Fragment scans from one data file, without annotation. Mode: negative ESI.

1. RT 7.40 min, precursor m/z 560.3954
560.3951 (100)

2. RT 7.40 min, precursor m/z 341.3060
295.3010 (1), 341.3065 (100)

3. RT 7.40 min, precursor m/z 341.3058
295.3005 (2), 341.3065 (100)

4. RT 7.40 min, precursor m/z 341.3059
295.3001 (6), 341.3060 (100)

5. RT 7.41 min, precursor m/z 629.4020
629.4021 (100)

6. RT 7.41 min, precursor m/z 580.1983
580.1984 (100)

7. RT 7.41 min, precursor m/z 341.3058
295.3004 (6), 341.3062 (100)

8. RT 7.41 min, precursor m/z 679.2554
677.2602 (5), 679.2553 (100)

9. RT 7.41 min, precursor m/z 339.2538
295.2642 (72), 339.2541 (100)

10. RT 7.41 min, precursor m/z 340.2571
296.2676 (60), 340.2575 (100)

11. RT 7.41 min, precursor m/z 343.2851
72.9929 (42), 343.2853 (100)

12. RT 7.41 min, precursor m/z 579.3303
579.3304 (100)

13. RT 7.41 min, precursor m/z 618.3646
618.3646 (100)

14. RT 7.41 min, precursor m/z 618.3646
72.9929 (63), 86.0247 (18), 618.3653 (100)

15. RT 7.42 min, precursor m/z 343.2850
343.2851 (100)

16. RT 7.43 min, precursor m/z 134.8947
132.9002 (5), 134.8947 (100)

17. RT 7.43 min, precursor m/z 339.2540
295.2646 (74), 339.2544 (100)

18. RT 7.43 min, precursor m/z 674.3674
674.3675 (100)

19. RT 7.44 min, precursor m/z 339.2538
339.2538 (100)

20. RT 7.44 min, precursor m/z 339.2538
295.2645 (64), 339.2543 (100)

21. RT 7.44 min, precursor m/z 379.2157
379.2157 (100)

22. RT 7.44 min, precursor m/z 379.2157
79.9571 (6), 179.0385 (100)

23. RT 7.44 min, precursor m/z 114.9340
97.9313 (16), 99.9258 (5), 114.9340 (100)

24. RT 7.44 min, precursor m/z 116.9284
99.9259 (16), 100.9260 (1), 116.9287 (100)

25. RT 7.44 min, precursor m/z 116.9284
99.9258 (16), 100.9261 (1), 116.9286 (100)

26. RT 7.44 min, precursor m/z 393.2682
393.2680 (100)

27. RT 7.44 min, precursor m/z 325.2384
325.2383 (100)

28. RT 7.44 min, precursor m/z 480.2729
480.2728 (100)

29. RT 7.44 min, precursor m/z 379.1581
99.9258 (25), 115.9207 (14), 116.9286 (30), 379.1586 (100)

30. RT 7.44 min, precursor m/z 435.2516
435.2515 (100)
